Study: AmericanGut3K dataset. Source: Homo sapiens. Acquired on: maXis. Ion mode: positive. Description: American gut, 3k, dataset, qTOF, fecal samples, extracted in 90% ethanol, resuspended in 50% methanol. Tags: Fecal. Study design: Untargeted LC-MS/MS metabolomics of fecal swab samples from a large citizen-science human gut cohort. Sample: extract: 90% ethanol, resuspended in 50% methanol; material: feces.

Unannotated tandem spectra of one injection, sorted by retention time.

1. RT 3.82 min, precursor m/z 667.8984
```
87.0449 0.150
89.0588 0.877
102.0666 0.108
103.0394 0.076
117.0891 0.098
133.0840 1.000
144.0760 0.121
177.1105 0.435
193.0472 0.194
210.1167 0.087
221.1356 0.240
243.1505 0.101
276.1589 0.080
287.1517 0.078
310.1936 0.082
656.9109 0.209
657.4075 0.095
659.3912 0.285
659.8920 0.189
665.4230 0.211
665.9331 0.100
667.8988 0.892
```

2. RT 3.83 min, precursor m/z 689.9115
```
87.0403 0.069
89.0588 0.239
133.0850 0.461
144.0774 0.091
166.0902 0.106
177.1118 0.257
188.1051 0.049
193.0575 0.076
221.1402 0.144
232.1299 0.049
254.1436 0.092
317.7037 0.057
402.1801 0.061
678.9196 0.269
679.4347 0.072
679.9304 0.081
681.3997 0.268
681.9037 0.233
682.3901 0.072
687.4343 0.653
687.9340 0.409
689.9146 1.000
```

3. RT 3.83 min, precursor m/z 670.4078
```
80.0545 0.214
87.0450 0.162
89.0590 0.934
124.0771 0.151
133.0860 0.869
134.0907 0.144
155.0977 0.373
166.0912 0.141
177.1113 1.000
193.0488 0.330
199.1238 0.292
213.1259 0.128
221.1363 0.537
243.1510 0.149
265.1637 0.275
287.1765 0.123
298.1675 0.095
659.8664 0.109
660.4057 0.108
667.8969 0.433
668.3896 0.338
668.8923 0.270
```

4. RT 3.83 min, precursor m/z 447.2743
```
80.0532 0.119
87.0420 0.151
89.0596 0.839
90.0609 0.059
102.0665 0.130
111.0728 0.045
117.0898 0.069
124.0805 0.245
133.0857 1.000
144.0756 0.059
146.0932 0.067
155.0974 0.326
164.1077 0.060
177.1108 0.705
178.1123 0.065
187.1164 0.049
195.1236 0.043
199.1230 0.099
221.1333 0.081
222.1375 0.048
428.1995 0.046
445.2334 0.065
```

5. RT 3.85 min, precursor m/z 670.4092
```
89.0588 0.646
113.0560 0.096
124.0804 0.128
133.0848 0.753
134.0919 0.194
155.0988 0.211
165.0885 0.114
177.1119 1.000
193.0448 0.101
199.1298 0.320
217.1165 0.126
221.1422 0.396
222.1373 0.112
243.1512 0.165
265.1658 0.279
300.1834 0.105
353.2104 0.117
479.2852 0.108
659.3852 0.117
667.8950 0.281
668.3360 0.105
668.4040 0.375
```

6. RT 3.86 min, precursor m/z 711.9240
```
80.0532 0.120
89.0605 0.977
133.0835 0.611
144.0764 0.183
155.0975 0.171
159.1003 0.104
175.1090 0.100
177.1110 0.495
193.0486 0.183
193.1233 0.140
194.0453 0.130
221.1369 0.163
254.1407 0.096
517.8181 0.102
547.3324 0.104
695.3478 0.138
700.9352 0.185
701.4409 0.255
703.4097 0.179
709.4450 0.471
709.9641 0.226
711.9216 1.000
```

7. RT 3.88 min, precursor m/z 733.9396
```
89.0600 0.295
131.0698 0.088
133.0860 0.484
144.0764 0.129
155.0994 0.080
177.1096 0.240
179.1246 0.074
193.0474 0.150
265.1701 0.117
276.1512 0.125
299.0017 0.084
355.1725 0.092
376.1948 0.086
401.1844 0.088
492.1880 0.072
722.9509 0.184
723.4539 0.293
723.9332 0.119
731.4618 0.492
731.9691 0.434
732.3108 0.090
733.9419 1.000
```

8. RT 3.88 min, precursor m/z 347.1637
```
84.0785 0.053
86.0942 0.123
142.0704 0.153
146.0241 0.035
169.0714 0.035
170.0573 0.035
188.0731 1.000
190.0712 0.043
190.9509 0.044
195.0766 0.048
197.1700 0.038
207.0845 0.032
236.0852 0.044
240.0750 0.036
241.0990 0.032
257.0964 0.033
284.0762 0.057
302.2060 0.039
316.6700 0.034
326.1576 0.035
330.1206 0.039
347.1630 0.277
```

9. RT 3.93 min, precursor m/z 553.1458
```
89.0591 0.054
133.0860 0.087
155.0978 0.048
171.1054 0.071
172.1104 0.074
177.1102 0.074
200.1053 0.111
232.0782 1.000
233.0812 0.095
234.0927 0.062
244.0963 0.299
245.0976 0.073
258.0603 0.111
260.0741 0.207
261.0804 0.048
276.0669 0.367
277.0755 0.086
278.0840 0.157
375.1793 0.043
452.2803 0.112
535.1411 0.088
553.1514 0.167
```

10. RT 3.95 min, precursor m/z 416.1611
```
89.0597 0.017
175.0414 0.022
177.1240 0.022
204.0704 0.028
232.0614 0.016
247.0456 0.021
260.0593 0.092
261.0673 0.020
273.0877 0.018
285.0632 0.025
286.0665 0.018
296.0914 0.016
301.1171 0.018
302.1256 0.016
329.1186 0.052
355.1339 0.050
357.1127 0.024
358.1245 0.020
375.1247 0.016
398.1510 0.215
399.1482 0.049
416.1623 1.000
```

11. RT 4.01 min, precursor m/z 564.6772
```
80.0547 0.279
87.0420 0.255
89.0594 0.938
90.0638 0.091
102.0677 0.410
117.0887 0.096
124.0799 0.368
133.0851 1.000
144.0762 0.190
146.0937 0.165
155.0978 0.511
164.1042 0.099
166.0898 0.191
168.1068 0.102
175.1012 0.091
177.1110 0.721
199.1263 0.188
221.1371 0.351
232.1292 0.103
243.1485 0.212
309.1689 0.091
486.2519 0.086
```

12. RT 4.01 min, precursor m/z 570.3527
```
80.0538 0.142
87.0421 0.072
89.0590 0.707
102.0679 0.117
122.0630 0.073
124.0815 0.145
133.0848 1.000
146.0943 0.136
166.0899 0.149
177.1099 0.583
188.1033 0.135
193.1302 0.095
199.1238 0.310
210.1183 0.214
211.1361 0.105
221.1363 0.239
243.1521 0.117
265.1623 0.147
309.1913 0.073
323.8503 0.077
373.1888 0.125
452.2787 0.083
```

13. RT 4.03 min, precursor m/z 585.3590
```
89.0597 0.805
102.0685 0.127
117.0915 0.195
133.0861 1.000
144.0771 0.203
155.1007 0.126
166.0895 0.282
168.1059 0.095
177.1103 0.966
188.1032 0.201
190.1203 0.095
199.1296 0.120
221.1367 0.337
232.1302 0.234
287.1716 0.114
295.6891 0.092
331.1745 0.085
351.1970 0.097
388.2810 0.146
437.2326 0.122
579.3394 0.177
582.3140 0.095
```

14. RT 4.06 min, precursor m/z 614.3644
```
89.0588 0.865
102.0684 0.283
117.0896 0.192
124.0793 0.235
133.0843 0.929
144.0761 0.250
166.0891 0.312
168.1085 0.140
177.1141 1.000
188.1008 0.171
199.1234 0.216
204.0864 0.224
210.1132 0.190
221.1383 0.437
243.1510 0.143
254.1389 0.249
265.1615 0.231
276.1550 0.147
285.8516 0.124
301.1809 0.126
607.0348 0.130
614.3552 0.256
```

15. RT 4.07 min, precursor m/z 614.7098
```
89.0586 0.478
102.0673 0.181
124.0795 0.227
133.0846 1.000
138.0508 0.181
146.0916 0.214
155.1003 0.253
166.0905 0.250
177.1136 0.566
199.1272 0.290
204.0856 0.167
210.1142 0.174
221.1378 0.207
301.1809 0.165
371.2263 0.132
401.2896 0.155
437.3265 0.144
443.2074 0.339
477.2108 0.190
481.2610 0.160
609.3488 0.137
611.7892 0.130
```

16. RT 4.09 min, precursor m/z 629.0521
```
80.0539 0.279
89.0594 0.586
106.0664 0.170
124.0803 0.204
133.0853 1.000
144.0776 0.371
157.0832 0.167
160.0398 0.130
168.1041 0.180
175.0939 0.241
177.1129 0.557
188.0987 0.265
199.1303 0.257
232.1313 0.422
238.1212 0.130
254.1409 0.199
411.2609 0.133
450.1519 0.170
466.3094 0.172
581.6945 0.146
623.6663 0.154
629.0444 0.175
```

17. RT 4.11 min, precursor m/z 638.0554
```
80.0547 0.316
87.0400 0.100
89.0588 1.000
90.0619 0.118
103.0359 0.127
124.0791 0.340
130.0578 0.107
133.0860 0.705
144.0773 0.144
155.0969 0.169
168.1078 0.120
174.0656 0.164
177.1133 0.807
198.0856 0.162
199.1236 0.244
221.1404 0.338
243.1535 0.142
257.1919 0.135
265.1630 0.138
276.1556 0.200
304.8210 0.113
337.2508 0.118
```

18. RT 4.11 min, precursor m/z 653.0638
```
80.0548 0.151
89.0584 0.618
124.0812 0.115
133.0852 1.000
155.0982 0.214
161.1187 0.168
165.0904 0.123
166.0894 0.149
177.1118 0.839
178.1142 0.132
190.1248 0.130
199.1284 0.212
221.1381 0.382
232.1298 0.183
243.1537 0.224
245.1422 0.108
254.1507 0.185
265.1698 0.147
271.1758 0.111
276.1514 0.123
650.4128 0.108
651.3893 0.135
```

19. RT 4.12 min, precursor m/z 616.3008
```
156.0835 0.155
183.0918 0.281
184.0742 0.889
212.9171 0.270
243.9369 0.230
245.0977 0.123
245.9383 0.349
246.9202 0.145
267.9398 0.200
313.1209 0.277
329.9574 0.132
331.9555 0.272
342.1817 0.876
343.1887 0.177
349.9706 0.125
351.9533 0.172
413.9758 0.177
415.9584 0.132
455.9830 0.130
488.0756 0.125
558.0122 0.172
616.2958 1.000
```

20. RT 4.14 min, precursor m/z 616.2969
```
166.0888 0.081
177.1109 0.082
183.0934 0.154
184.0759 0.798
185.0795 0.085
230.1177 0.065
267.9379 0.106
274.9339 0.088
289.9372 0.079
309.9503 0.065
314.1100 0.077
329.9606 0.078
331.9557 0.065
342.1781 0.290
343.1827 0.075
393.9823 0.154
430.1950 0.108
475.9911 0.083
477.9973 0.134
540.0068 0.092
558.0208 0.104
616.3015 1.000
```

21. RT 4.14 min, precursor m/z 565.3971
```
100.0513 0.125
156.0856 0.107
161.0654 0.188
193.0473 0.141
229.1604 0.116
251.8097 0.103
256.1272 0.100
261.1115 0.100
273.2281 0.107
275.1780 0.100
391.2815 0.147
409.2301 0.147
426.2780 0.110
452.2550 0.110
468.2485 0.154
470.2704 0.188
488.2763 0.110
520.2774 0.122
562.3652 0.172
563.2617 0.107
563.3640 0.147
565.3933 1.000
```

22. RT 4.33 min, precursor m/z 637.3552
```
87.0468 0.074
133.0865 0.128
210.0873 0.064
257.8240 0.082
265.1695 0.117
327.6711 0.070
342.1778 0.068
387.3124 0.078
389.1362 0.070
405.3321 0.066
461.3222 0.860
462.3261 0.241
463.3180 0.068
479.3435 0.084
480.3411 0.074
538.2560 0.134
571.2319 0.070
581.3622 0.095
618.4253 0.066
634.3372 0.117
635.3641 0.078
637.3583 1.000
```

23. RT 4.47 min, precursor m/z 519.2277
```
129.0658 0.035
130.0660 0.035
141.0995 0.033
156.0798 0.040
170.0610 0.032
183.0922 0.236
184.0744 1.000
185.0752 0.110
194.0577 0.039
211.0888 0.032
240.0638 0.028
299.1446 0.026
333.1286 0.168
342.1820 0.212
343.1789 0.063
360.1438 0.027
371.1021 0.033
397.2759 0.029
464.2892 0.048
485.3749 0.038
499.1956 0.031
519.2278 0.427
```

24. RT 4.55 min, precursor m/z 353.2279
```
80.9461 0.057
83.0083 0.073
87.0403 0.055
97.1017 0.055
117.0329 0.055
119.0848 0.053
133.0977 0.057
172.9732 0.061
187.1574 0.079
194.1112 0.051
208.9975 0.055
222.0921 0.049
230.1398 0.051
246.1370 0.055
246.1605 0.061
306.0265 0.065
316.1541 0.055
334.1628 0.123
336.1489 0.055
338.0162 0.065
351.2131 0.132
353.2320 1.000
```

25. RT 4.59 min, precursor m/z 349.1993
```
95.0817 0.100
137.0120 0.100
139.1112 0.086
157.1204 0.116
172.9530 0.123
174.0588 0.096
203.1344 0.093
204.1465 0.113
207.1311 0.086
219.1060 0.090
225.1526 0.086
229.9146 0.090
241.1499 0.090
279.1662 0.096
279.2186 0.090
290.1774 0.086
295.2220 0.130
296.1423 0.110
296.2060 0.086
331.2500 0.136
347.2491 0.106
349.1994 1.000
```

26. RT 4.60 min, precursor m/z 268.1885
```
85.0258 0.097
89.0617 0.101
97.0647 0.069
98.9305 0.062
136.0597 0.101
157.0995 0.056
163.1450 0.104
177.0560 0.066
196.0929 0.101
212.9810 0.073
223.1703 0.132
233.2212 0.087
241.1234 0.087
244.9030 0.073
251.1273 0.076
252.2836 0.115
253.1645 0.184
257.0276 0.080
268.1877 1.000
```

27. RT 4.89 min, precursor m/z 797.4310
```
109.0984 0.067
117.0715 0.081
133.0996 0.064
165.0898 1.000
166.0954 0.119
167.0935 0.053
177.1091 0.062
226.1426 0.072
241.1939 0.072
345.2864 0.088
353.2231 0.084
427.3549 0.405
428.3601 0.084
465.2045 0.060
603.4116 0.055
617.4102 0.071
621.4090 0.090
661.6905 0.060
754.1656 0.062
795.4147 0.065
795.5005 0.065
795.9100 0.074
```

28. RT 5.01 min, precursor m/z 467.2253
```
135.1193 0.077
147.1185 0.111
153.1282 0.077
160.0457 0.099
181.1721 0.094
187.1478 0.122
192.1068 0.073
205.1209 0.079
205.1596 0.086
227.1494 0.090
238.2479 0.096
238.2718 0.096
288.2088 0.081
298.2696 0.184
347.1807 0.079
373.2871 0.088
407.2029 0.272
407.7484 0.081
431.3277 0.111
465.2119 0.129
465.2530 0.088
467.2262 1.000
```

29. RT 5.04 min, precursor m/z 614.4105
```
141.0178 0.154
145.1038 0.079
199.1477 0.073
213.1600 0.098
215.1817 0.066
241.1948 0.062
255.2094 0.069
365.3194 0.148
366.3198 0.109
383.3305 1.000
384.3347 0.396
385.3390 0.072
401.3420 0.624
402.3430 0.164
437.3643 0.066
541.3482 0.150
559.3633 0.561
560.3644 0.279
561.3695 0.081
577.3745 0.510
578.3669 0.171
611.2792 0.072
```

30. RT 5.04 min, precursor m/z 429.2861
```
81.0327 0.102
145.9732 0.085
180.0517 0.113
191.1000 0.106
191.1394 0.099
214.2202 0.102
227.1790 0.136
239.1798 0.092
244.9952 0.106
267.9220 0.218
286.0172 0.116
297.1317 0.222
301.1425 0.119
365.2577 0.164
386.1116 0.102
387.2147 0.092
389.2994 0.106
393.9571 0.089
403.0728 0.123
413.3009 0.208
427.2372 0.109
429.2839 1.000
```

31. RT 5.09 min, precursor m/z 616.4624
```
117.0900 0.543
175.1337 0.328
206.9702 0.336
229.9198 0.414
233.1735 0.461
243.9387 0.401
244.9267 0.323
245.9367 0.806
246.9183 0.284
247.9376 0.345
248.9152 0.371
292.9201 0.297
321.1486 0.414
331.9502 0.453
365.3181 0.328
393.9720 0.284
455.9918 0.289
477.9882 0.310
540.0078 0.513
558.0101 0.802
599.4405 0.737
616.4695 1.000
```

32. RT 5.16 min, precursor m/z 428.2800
```
119.0853 0.064
133.0657 0.108
149.0968 0.070
152.1120 0.075
157.1127 0.106
159.1203 0.112
162.1037 0.070
174.1356 0.091
198.1353 0.075
217.1533 0.130
281.0892 0.072
335.2373 0.141
349.1262 0.066
351.1661 0.075
353.2498 0.147
365.9752 0.087
381.1428 0.070
398.1758 0.068
406.1517 0.075
410.2719 0.097
411.1298 0.064
428.2822 1.000
```

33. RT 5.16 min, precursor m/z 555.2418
```
95.0869 0.096
123.0607 0.080
149.0204 0.080
173.1355 0.225
177.1086 0.098
275.2031 0.078
298.1611 0.075
337.1848 0.104
340.1511 0.083
355.1963 0.078
371.2013 0.080
387.0934 0.091
388.9421 0.083
430.6895 0.104
435.1902 0.096
493.2517 0.119
495.2205 0.212
514.2606 0.083
517.2935 0.093
520.3520 0.080
553.2590 0.313
555.2484 1.000
```

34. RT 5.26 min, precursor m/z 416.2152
```
91.0532 0.025
119.0849 1.000
120.0882 0.112
135.0790 0.175
136.0836 0.034
416.2137 0.033
```

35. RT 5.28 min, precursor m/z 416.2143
```
107.0854 0.046
119.0849 1.000
120.0877 0.120
133.0639 0.021
135.0790 0.161
281.1376 0.047
```

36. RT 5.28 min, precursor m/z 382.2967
```
85.0274 0.115
93.0695 0.075
95.0763 0.068
114.0632 0.070
120.0636 0.083
121.0644 0.080
121.1028 0.068
179.1040 0.080
244.1140 0.040
257.2156 0.073
263.0575 0.040
284.0707 0.075
287.2398 0.058
291.0539 0.058
296.9987 0.048
303.1287 0.068
323.2180 0.070
335.8351 0.055
364.2533 0.058
380.2190 0.040
380.7623 0.075
382.2963 1.000
```

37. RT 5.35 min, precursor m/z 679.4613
```
117.0890 0.021
123.1191 0.014
143.0851 0.012
177.1187 0.018
215.1263 0.014
231.1288 0.011
281.9309 0.013
290.2661 0.012
335.1653 0.016
343.1220 0.014
357.1472 0.047
358.1424 0.013
361.2252 0.012
361.7788 0.012
500.3434 0.014
659.4688 0.012
676.3712 0.015
676.5078 0.018
677.2913 0.017
677.3694 0.015
677.4101 0.041
679.4619 1.000
```

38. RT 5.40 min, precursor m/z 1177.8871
```
201.1624 0.025
275.2003 0.024
339.2663 0.039
357.2782 1.000
358.2821 0.256
359.2825 0.029
375.2908 0.104
376.2935 0.038
393.2984 0.025
785.5948 0.360
786.5970 0.195
787.5964 0.039
```

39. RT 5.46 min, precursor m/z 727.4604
```
81.0363 0.023
177.1157 0.021
335.2104 0.026
337.1067 0.030
357.2779 0.050
358.2800 0.068
359.2819 0.035
411.3240 0.038
415.2800 1.000
416.2840 0.279
417.2937 0.035
433.2869 0.113
434.3015 0.024
725.3252 0.047
```

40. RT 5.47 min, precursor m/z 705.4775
```
119.0840 0.028
147.1138 0.035
149.0578 0.023
163.1463 0.026
175.1483 0.028
184.0727 0.025
195.1376 0.039
201.1666 0.022
207.1367 0.032
215.1790 0.024
243.2100 0.041
247.1648 0.041
261.1873 0.027
263.1964 0.023
275.2009 0.049
301.2119 0.029
339.2647 0.051
357.2787 1.000
358.2815 0.279
359.2872 0.077
375.2867 0.128
376.2922 0.045
```

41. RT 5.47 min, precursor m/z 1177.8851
```
149.1343 0.024
155.0699 0.025
189.1650 0.041
195.1345 0.031
229.1927 0.034
243.2111 0.047
247.1770 0.041
301.2173 0.027
321.2584 0.040
357.2782 1.000
358.2825 0.369
375.2919 0.107
376.2940 0.026
393.3001 0.032
474.2737 0.026
767.5805 0.042
785.5198 0.056
785.5964 0.381
786.6033 0.206
787.5978 0.057
1023.5290 0.028
1172.4949 0.024
```

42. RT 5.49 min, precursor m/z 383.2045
```
85.0292 0.275
104.9843 0.141
107.0859 0.103
109.0972 0.115
124.1192 0.202
125.1000 0.164
125.1340 0.103
147.1170 0.118
149.0553 0.115
155.0682 0.084
178.1616 0.088
185.1169 0.095
200.1091 0.088
203.1113 0.118
203.1433 0.095
222.9726 0.099
253.1110 0.115
258.1324 0.099
321.1566 0.099
323.1448 0.092
381.1277 0.309
383.2050 1.000
```

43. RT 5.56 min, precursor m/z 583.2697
```
149.0954 0.147
155.0068 0.141
177.1633 0.068
201.1634 0.160
261.1846 0.073
273.1987 0.068
299.1400 0.064
301.2194 0.072
303.2255 0.068
343.1961 0.158
402.2327 0.070
454.9633 0.085
461.2519 0.092
463.2408 0.079
479.8584 0.072
521.2778 0.222
522.2859 0.079
523.2095 0.096
523.2486 0.224
580.2789 0.075
581.2927 1.000
583.2769 0.825
```

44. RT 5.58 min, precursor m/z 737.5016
```
89.0567 0.049
109.1050 0.042
133.0779 0.053
149.0935 0.047
179.1128 0.039
185.1310 0.039
210.1296 0.075
234.9611 0.045
237.1619 0.050
257.0754 0.047
302.3077 0.043
303.1413 0.045
373.1667 0.050
405.1641 0.046
484.2638 0.052
495.2198 0.038
561.3080 0.039
571.3345 0.042
597.3027 0.040
699.2965 0.057
735.4319 0.046
737.5071 1.000
```

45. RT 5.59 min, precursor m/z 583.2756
```
145.0989 0.108
210.1119 0.083
220.0392 0.096
246.9215 0.093
259.2046 0.086
309.8375 0.083
340.2980 0.115
343.1901 0.098
403.2661 0.091
461.2476 0.206
463.2414 0.154
522.2830 0.162
523.2573 0.189
524.2693 0.083
557.3418 0.091
559.8379 0.103
579.6005 0.098
580.2513 0.096
580.3804 0.083
581.2262 0.115
581.2982 0.836
583.2787 1.000
```

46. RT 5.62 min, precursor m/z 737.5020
```
117.0913 0.017
145.0996 0.014
151.1089 0.014
184.9936 0.015
204.0689 0.016
357.2040 0.033
396.1401 0.015
462.2572 0.014
499.2590 0.017
515.3719 0.016
569.3306 0.014
621.3425 0.014
639.0529 0.019
656.3232 0.015
659.3793 0.018
679.2968 0.027
679.3350 0.020
690.4228 0.017
734.5754 0.017
735.3594 0.015
735.4749 0.026
737.5046 1.000
```

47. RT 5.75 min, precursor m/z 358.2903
```
85.0277 0.282
86.0303 0.016
87.0311 0.011
93.0720 0.026
95.0886 0.012
107.0848 0.009
115.0742 0.010
122.1048 0.010
136.1216 0.011
144.1037 0.046
173.1323 0.009
177.1631 0.030
178.0912 0.012
197.1907 0.030
216.2072 0.011
269.2437 0.010
299.1255 0.011
299.2224 0.125
300.2293 0.014
341.2138 0.010
343.2223 0.010
358.2950 1.000
```

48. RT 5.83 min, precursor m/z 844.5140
```
89.0496 0.084
146.9806 0.257
165.0678 0.081
235.0421 0.098
281.2526 0.089
310.3120 0.140
313.2972 0.084
314.2788 0.095
340.2058 0.084
459.2431 0.500
460.2717 0.134
518.3228 1.000
519.3175 0.508
520.3187 0.120
668.7078 0.095
680.3819 0.089
759.3499 0.087
833.6038 0.120
838.0593 0.084
841.3771 0.109
842.3672 0.106
842.5238 0.098
```

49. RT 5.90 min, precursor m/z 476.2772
```
89.0581 0.081
109.0968 0.060
133.0853 0.169
145.9968 0.059
195.0049 0.091
215.1475 0.051
313.2496 0.073
313.2773 0.073
337.2520 0.054
339.2870 0.204
375.1970 0.051
379.1699 0.051
395.2289 0.097
415.2198 0.104
431.1497 0.060
433.2325 0.500
434.2433 0.119
454.1761 0.073
462.9731 0.057
465.3117 0.067
471.7802 0.057
476.2778 1.000
```

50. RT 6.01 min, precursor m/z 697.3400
```
162.1370 0.101
228.1895 0.101
259.1108 0.104
291.2427 0.101
318.1346 0.101
331.4084 0.112
397.2388 0.144
407.2664 0.093
458.2748 0.093
517.2655 0.093
549.7068 0.107
552.5416 0.419
553.5273 0.381
554.5531 0.112
575.3168 0.144
577.2994 0.293
637.3207 0.160
638.3383 0.101
694.4015 0.155
695.3627 0.701
695.5540 0.104
697.3489 1.000
```

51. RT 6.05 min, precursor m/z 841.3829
```
155.0868 0.046
169.1035 0.028
197.1351 0.027
279.2098 0.048
339.2317 0.039
470.1567 0.028
481.2558 0.026
502.2964 0.069
537.2777 0.031
541.2618 0.030
601.3005 0.045
602.3042 0.027
721.3430 0.063
759.5458 0.030
779.3975 0.040
781.3598 0.118
782.3651 0.051
837.4021 0.027
838.0138 0.026
838.4703 0.052
839.3991 0.094
841.3896 1.000
```

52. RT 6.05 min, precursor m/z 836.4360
```
119.0881 0.409
121.1077 0.216
133.0876 0.341
172.1270 0.256
183.1152 0.284
187.1492 0.284
195.1178 0.227
223.1477 0.227
279.2103 1.000
339.2343 0.415
340.2282 0.284
459.2681 0.364
481.2646 0.278
722.3461 0.301
737.4990 0.852
738.4968 0.443
739.5195 0.233
759.3837 0.585
760.3538 0.301
781.3591 0.699
834.4760 0.284
836.4353 0.562
```

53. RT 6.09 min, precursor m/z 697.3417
```
89.0595 0.066
131.0868 0.043
133.0820 0.062
175.1516 0.045
177.1117 0.102
199.1457 0.046
201.1620 0.038
255.2070 0.039
397.2359 0.038
457.2545 0.066
517.2793 0.099
518.2933 0.057
552.5397 0.091
553.5312 0.048
554.5499 0.043
577.3141 0.057
578.2962 0.050
635.3348 0.050
637.3204 0.224
638.3149 0.081
695.3589 0.297
697.3428 1.000
```

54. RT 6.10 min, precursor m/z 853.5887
```
133.0834 0.018
149.0948 0.020
178.1241 0.017
224.0406 0.019
232.1743 0.016
369.2093 0.020
429.0579 0.016
493.2581 0.026
539.2000 0.018
553.3179 0.018
554.2008 0.015
613.3529 0.018
615.3565 0.016
623.3094 0.018
672.9175 0.019
673.3415 0.018
733.3455 0.019
738.4162 0.019
754.9540 0.016
813.9146 0.016
850.6408 0.041
853.5882 1.000
```

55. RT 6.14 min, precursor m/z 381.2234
```
83.0120 0.054
84.0800 0.056
119.0873 0.056
124.1196 0.063
137.0813 0.059
181.0276 0.052
195.0478 0.056
203.1754 0.061
229.2061 0.050
261.1886 0.065
265.2131 0.050
281.2844 0.083
283.1645 0.072
293.1458 0.050
318.2148 0.050
321.2021 0.151
341.2079 0.115
342.2137 0.059
359.2216 0.173
377.9143 0.074
379.2299 0.083
381.2226 1.000
```

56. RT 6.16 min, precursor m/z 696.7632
```
89.0588 0.547
133.0848 0.724
144.0761 0.134
177.1108 0.390
221.1357 0.319
247.1989 0.134
352.7567 0.148
397.2312 0.162
407.2039 0.181
451.2281 0.162
457.2552 0.142
495.2570 0.147
517.2681 0.160
552.5304 0.393
577.3016 0.270
637.3252 0.288
638.3241 0.225
689.1024 0.131
693.5497 0.142
694.7751 0.326
695.1086 0.472
696.7605 1.000
```

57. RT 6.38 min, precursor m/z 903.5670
```
89.0625 0.026
133.0860 0.053
149.0564 0.012
177.1130 0.026
213.1604 0.012
247.2013 0.015
248.2139 0.016
274.2214 0.014
465.2422 0.014
551.2984 0.014
639.3555 0.012
655.3511 0.012
683.3962 0.015
809.5591 0.013
817.4716 0.025
882.5876 0.014
890.8693 0.013
899.5320 0.017
899.6217 0.078
900.6249 0.028
901.4335 0.012
903.5667 1.000
```

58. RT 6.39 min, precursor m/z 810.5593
```
89.0605 0.201
121.0632 0.062
131.0668 0.080
133.0857 0.218
147.0929 0.060
177.1104 0.171
221.1470 0.055
247.2049 0.245
248.2075 0.068
261.2138 0.059
273.2214 0.056
291.2303 0.126
292.2349 0.080
331.1756 0.057
340.2253 0.056
730.3976 0.056
778.9635 0.067
793.5417 0.100
794.5222 0.103
807.4525 0.172
808.4678 0.126
810.5595 1.000
```

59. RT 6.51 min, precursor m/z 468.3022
```
85.0996 0.033
87.0416 0.032
89.0575 0.121
117.0902 0.047
133.0849 0.180
144.0765 0.055
155.0958 0.036
166.0901 0.045
177.1110 0.133
188.1019 0.055
199.1263 0.033
210.1160 0.066
254.1419 0.036
276.1535 0.042
373.2116 0.126
373.7195 0.038
457.2984 0.060
457.8116 0.055
465.2711 0.033
465.3106 0.029
465.8021 0.036
468.2989 1.000
```

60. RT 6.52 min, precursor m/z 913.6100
```
89.0591 0.030
131.0866 0.010
133.0867 0.021
177.1105 0.017
291.3638 0.010
307.1572 0.012
553.3685 0.010
609.3408 0.011
669.3605 0.013
780.9831 0.011
790.4072 0.015
860.3644 0.010
909.4454 0.075
909.6467 0.060
909.9709 0.017
910.4423 0.056
910.5059 0.017
910.6419 0.042
911.4621 0.060
911.6171 0.013
911.7115 0.016
913.6102 1.000
```

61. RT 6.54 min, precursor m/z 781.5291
```
89.0595 0.017
133.0854 0.012
777.5716 0.038
778.5831 0.033
779.5841 0.007
781.5296 1.000
```

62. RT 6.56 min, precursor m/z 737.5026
```
89.0602 0.010
133.0834 0.005
717.5205 0.007
733.5604 0.015
734.4519 0.005
734.5550 0.020
735.3951 0.006
735.5594 0.005
737.5033 1.000
```

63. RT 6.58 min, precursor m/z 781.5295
```
87.0411 0.007
89.0571 0.008
97.0671 0.006
98.1021 0.006
121.0641 0.006
133.0841 0.021
147.1173 0.007
165.1026 0.006
170.1980 0.008
177.1121 0.007
254.1393 0.006
370.8846 0.006
513.8588 0.006
611.0399 0.006
734.0769 0.006
760.5381 0.009
777.5799 0.041
778.5829 0.027
778.9788 0.006
779.4212 0.024
779.6115 0.009
781.5304 1.000
```
